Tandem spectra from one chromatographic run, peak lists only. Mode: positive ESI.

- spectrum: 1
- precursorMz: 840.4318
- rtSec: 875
mz	Rel. Int. %
70.0648	51
180.9951	4
183.1507	7
206.0696	5
211.1494	8
218.0031	5
229.1095	6
229.1561	58
230.1618	11
232.0775	4
233.0816	17
234.0837	6
238.0838	4
261.0766	100
262.0779	11
289.0710	24
307.0795	4
374.1620	17
402.1571	24
439.2889	18
440.2947	4
499.2064	15
500.2136	7
584.2966	6
612.2839	6
680.0320	4
691.5145	5
818.3615	4

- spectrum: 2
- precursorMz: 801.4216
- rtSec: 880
mz	Rel. Int. %
70.0642	59
71.0676	7
72.0794	8
105.0352	13
108.9999	8
127.0509	6
183.1482	10
189.0851	6
216.0964	9
222.0676	12
229.1549	100
230.1569	11
247.0962	8
250.0616	54
251.0664	10
262.0824	7
268.0731	11
302.8479	7
335.1520	10
336.1768	6
336.2435	6
363.1492	7
364.1495	9
460.1916	6
461.2032	7
504.8250	6
534.8177	10
616.7952	7

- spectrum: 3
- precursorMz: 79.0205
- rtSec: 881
mz	Rel. Int. %
45.9726	2
46.1038	3
46.9958	4
59.9773	4
60.4807	5
61.0098	14
62.0192	16
62.9899	8
63.5029	5
63.9971	100
77.0387	5
79.0205	60

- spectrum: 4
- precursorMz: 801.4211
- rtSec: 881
mz	Rel. Int. %
70.0642	98
71.0676	20
90.9775	14
91.0282	11
105.0337	52
106.0392	14
140.9574	16
175.0363	17
176.0717	11
183.1469	25
211.1507	10
222.0663	15
229.1547	100
230.1570	34
250.0600	48
250.0742	11
251.0671	12
273.1439	11
316.8823	13
335.1474	41
336.1524	12
363.1489	55
364.1477	22
460.1994	23
461.2093	13
494.8031	10
518.7761	12
563.3197	10

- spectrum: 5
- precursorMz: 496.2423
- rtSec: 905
mz	Rel. Int. %
61.0271	12
86.0993	6
117.0236	15
124.9389	15
136.0663	11
142.9486	24
158.9698	8
166.9682	11
167.9776	36
176.9969	7
185.9933	5
201.1632	8
380.1636	4
453.1960	7
496.2405	100

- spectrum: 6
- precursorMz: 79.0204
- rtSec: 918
mz	Rel. Int. %
45.3538	2
46.9956	4
61.0096	15
62.0172	7
62.9903	5
63.5029	5
63.9974	100
64.9737	6
79.0212	48

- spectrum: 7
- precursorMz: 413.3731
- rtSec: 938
mz	Rel. Int. %
55.0554	15
56.0144	18
72.0796	11
80.9449	7
83.9519	6
100.0393	21
149.0147	12
160.9030	7
172.0122	7
172.0999	7
209.0930	11
217.0863	7
296.3302	33
297.3354	26
332.9426	5
413.3758	100

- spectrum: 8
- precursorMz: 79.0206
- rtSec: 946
mz	Rel. Int. %
45.9855	10
46.9938	13
48.9735	6
59.9754	2
60.4809	12
61.0097	10
62.0176	4
62.9888	12
63.6429	2
63.9975	100
65.4797	6
67.9927	5
72.9905	9
77.0380	3
79.0213	54

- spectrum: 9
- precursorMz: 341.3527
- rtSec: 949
mz	Rel. Int. %
56.0568	15
58.0286	9
62.9521	12
71.0833	11
77.0055	10
95.0868	7
100.0776	26
193.0857	8
197.2062	5
228.1662	7
296.7536	6
323.0818	9
323.3200	15
324.3330	9
324.3635	8
331.2170	10
341.3504	100

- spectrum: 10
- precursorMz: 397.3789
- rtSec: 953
mz	Rel. Int. %
72.0784	12
81.0178	21
94.0268	7
96.9206	8
130.0854	32
137.0404	11
150.0895	7
165.1122	15
175.0750	10
178.0195	13
195.1016	9
210.1174	5
281.0903	14
308.2990	11
323.3511	9
357.2288	16
378.3676	6
380.3100	9
397.3790	100

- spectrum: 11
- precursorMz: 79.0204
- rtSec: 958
mz	Rel. Int. %
46.9945	15
48.9740	6
58.0073	13
61.0095	16
62.0189	10
63.9972	100
65.4776	11
79.0200	77

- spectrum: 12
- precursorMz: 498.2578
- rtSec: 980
mz	Rel. Int. %
95.0891	6
101.0019	11
124.9361	36
142.9470	26
167.9810	14
185.9935	9
208.2052	8
224.1250	11
226.9501	15
313.9190	5
438.2054	5
455.2166	4
498.2557	100

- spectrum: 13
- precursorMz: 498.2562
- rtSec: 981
mz	Rel. Int. %
80.9476	11
90.9762	12
124.9381	15
133.0880	8
142.9492	5
155.1111	10
156.9542	16
158.9646	14
167.9790	50
168.9855	6
175.0341	7
185.9923	9
187.0645	7
199.1548	9
226.9497	15
235.1648	7
238.0314	4
242.0146	6
280.2646	5
342.1287	7
368.0202	5
370.1824	4
408.4490	10
431.1888	4
455.2201	6
474.2690	7
485.5428	5
498.2555	100

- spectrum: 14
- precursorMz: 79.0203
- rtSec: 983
mz	Rel. Int. %
46.9960	4
48.9720	9
50.9878	4
59.9774	4
61.0106	14
62.0189	5
63.9970	100
69.4849	6
79.0203	63

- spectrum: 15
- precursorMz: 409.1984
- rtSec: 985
mz	Rel. Int. %
80.9480	26
82.9440	14
84.0801	100
130.0523	16
164.0714	12
173.0966	9
197.0108	6
197.1297	9
249.1499	14
263.1539	5
273.1465	6
294.3122	15
348.3287	7
350.2794	10
369.1754	9
394.1719	8
409.1981	78

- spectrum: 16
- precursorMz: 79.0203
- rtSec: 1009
mz	Rel. Int. %
48.9726	13
62.0180	4
63.9973	100
64.9752	6
79.0208	60

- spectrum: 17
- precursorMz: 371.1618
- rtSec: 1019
mz	Rel. Int. %
57.0702	14
118.0310	9
175.0302	14
184.1124	6
188.0680	5
188.1039	6
189.1622	7
371.1620	100

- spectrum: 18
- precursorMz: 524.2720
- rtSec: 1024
mz	Rel. Int. %
45.0344	6
100.0232	10
113.0221	10
124.9370	43
142.9532	5
165.1139	5
167.9789	21
168.0896	13
169.0528	8
171.1367	10
177.1153	16
184.0800	9
194.1155	8
194.1269	9
210.1113	6
210.9894	6
220.9758	7
222.9719	8
337.1612	6
365.1456	11
367.2869	9
463.2189	82
464.2220	16
464.8891	5
465.2297	6
481.2364	8
486.3007	6
524.2738	100

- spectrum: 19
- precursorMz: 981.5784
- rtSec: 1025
mz	Rel. Int. %
55.0532	3
67.0526	2
69.0700	4
83.0849	6
93.0713	2
95.0878	7
120.9660	10
136.9303	3
149.1306	3
153.1246	2
176.9907	4
192.9602	3
195.0025	6
216.0637	2
220.9260	2
228.9238	2
340.2936	4
402.8906	2
419.2536	3
441.2377	4
459.2466	13
459.3782	3
460.2541	5
484.2775	3
502.2903	100
503.2940	16
504.2991	3
877.4727	3

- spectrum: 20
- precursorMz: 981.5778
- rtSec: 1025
mz	Rel. Int. %
67.0546	3
70.0723	3
81.0692	3
83.0840	2
93.0729	4
95.0853	2
113.0981	3
120.9671	8
124.9381	3
155.0132	3
164.0094	4
167.9785	2
175.1485	3
195.0021	6
259.9480	2
290.9315	2
339.2888	9
341.2973	2
379.2854	2
441.2397	4
459.2511	23
460.2555	4
461.2634	2
502.2889	100
503.2927	31
504.2954	4
525.2812	2
582.2416	2

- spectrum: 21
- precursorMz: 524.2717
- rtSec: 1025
mz	Rel. Int. %
55.0534	14
62.9806	8
81.0682	8
124.9370	28
125.0009	6
140.0671	8
144.0224	3
165.1145	7
167.9790	56
184.0716	6
196.0981	6
223.9765	8
443.2282	4
463.2211	74
464.2227	7
482.2299	3
485.7993	4
524.2717	100

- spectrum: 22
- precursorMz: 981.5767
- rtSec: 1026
mz	Rel. Int. %
62.0576	2
67.0542	2
83.0865	3
95.0864	3
115.0355	3
120.9671	4
121.1040	2
133.1030	2
136.9330	3
164.0111	2
195.0030	5
198.0544	2
198.8866	2
198.9736	2
210.9325	2
265.2503	2
274.9526	3
321.2051	2
339.2885	6
422.7726	2
441.2344	4
459.2480	14
460.2544	5
463.2208	3
480.3046	2
502.2899	100
503.2936	23
504.2958	6

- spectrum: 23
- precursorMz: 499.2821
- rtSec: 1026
mz	Rel. Int. %
95.0871	12
118.9198	20
136.9316	100
146.9305	8
154.9397	6
161.9604	6
168.0635	7
174.9446	8
192.9572	19
226.9531	13
234.0173	4
234.9073	6
298.9305	7
321.2103	24
321.2356	7
339.2188	5
339.2886	15
444.2209	7
446.0242	7
457.2016	9
458.0410	6
459.2090	6
459.2474	97
475.2128	23
476.2142	16

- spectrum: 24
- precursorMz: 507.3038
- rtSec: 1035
mz	Rel. Int. %
57.0712	8
111.0808	7
189.1106	8
238.8728	4
243.1205	4
303.1393	6
313.2827	4
318.9529	4
335.1416	7
366.3214	4
371.1589	4
372.1690	8
374.1635	6
433.2906	6
461.2667	6
463.2416	6
469.2991	5
505.4592	5
507.3015	100

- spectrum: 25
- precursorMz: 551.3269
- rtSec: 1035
mz	Rel. Int. %
57.0679	9
68.0211	10
71.0905	10
98.0335	8
112.0517	3
122.0647	10
127.0867	6
136.0634	3
137.0918	7
156.0751	5
181.1233	7
184.1052	8
186.9917	4
199.0962	7
244.1289	10
256.9453	9
259.1196	6
287.1425	5
315.1855	10
330.0542	8
332.1818	7
362.6586	4
364.8580	5
375.1954	5
394.9594	6
416.8696	4
485.7925	12
551.3304	100

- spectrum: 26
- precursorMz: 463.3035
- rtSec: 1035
mz	Rel. Int. %
82.9443	13
90.9775	11
102.0712	6
102.9275	10
132.1028	18
133.0846	11
134.0920	13
137.0694	9
152.0772	8
192.0317	9
193.0465	8
209.1175	7
240.9876	14
245.1263	12
286.1819	9
306.8893	10
325.1811	11
385.1230	7
385.2970	29
401.1599	7
463.3029	100

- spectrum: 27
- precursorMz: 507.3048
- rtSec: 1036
mz	Rel. Int. %
72.0877	4
89.9771	2
121.0660	4
155.1032	7
165.0904	5
176.0685	6
177.1640	5
184.1057	6
195.9979	4
198.8616	3
257.1404	5
371.1636	7
371.1934	4
372.1669	3
373.1647	3
424.1873	4
472.4000	5
507.3004	100

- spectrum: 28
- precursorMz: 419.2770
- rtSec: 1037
mz	Rel. Int. %
80.9478	12
104.0597	10
107.0907	18
133.0864	10
218.9345	7
226.9527	8
232.8991	10
251.1989	8
419.2769	100

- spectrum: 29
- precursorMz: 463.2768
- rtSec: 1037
mz	Rel. Int. %
72.0884	7
80.9465	6
83.0522	7
89.0587	13
102.0667	6
108.0561	8
108.0997	6
120.0882	5
121.0642	7
127.0382	4
135.0063	6
139.0581	4
177.1098	8
184.9907	4
191.0745	4
194.1152	6
195.1731	4
222.1441	5
265.0206	4
269.9186	8
288.1472	4
326.1245	8
378.1981	5
379.1009	7
383.2619	5
385.2931	4
445.3057	11
463.2766	100

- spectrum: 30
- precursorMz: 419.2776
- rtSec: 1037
mz	Rel. Int. %
67.0565	3
80.9481	3
90.9757	5
95.0487	2
117.0698	6
134.0900	4
156.9536	4
172.0688	6
240.9172	3
331.1818	5
417.2698	3
419.2757	100

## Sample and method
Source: Pseudomonas aeruginosa
MS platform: timsTOF Pro
This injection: method: reversed-phase C18 LC-MS, ESI positive, timsTOF Pro; strain: isolate F1764; material: bacterial cell pellet; extract: methanol; time: grown to OD600 about 2; medium: LB medium
Study: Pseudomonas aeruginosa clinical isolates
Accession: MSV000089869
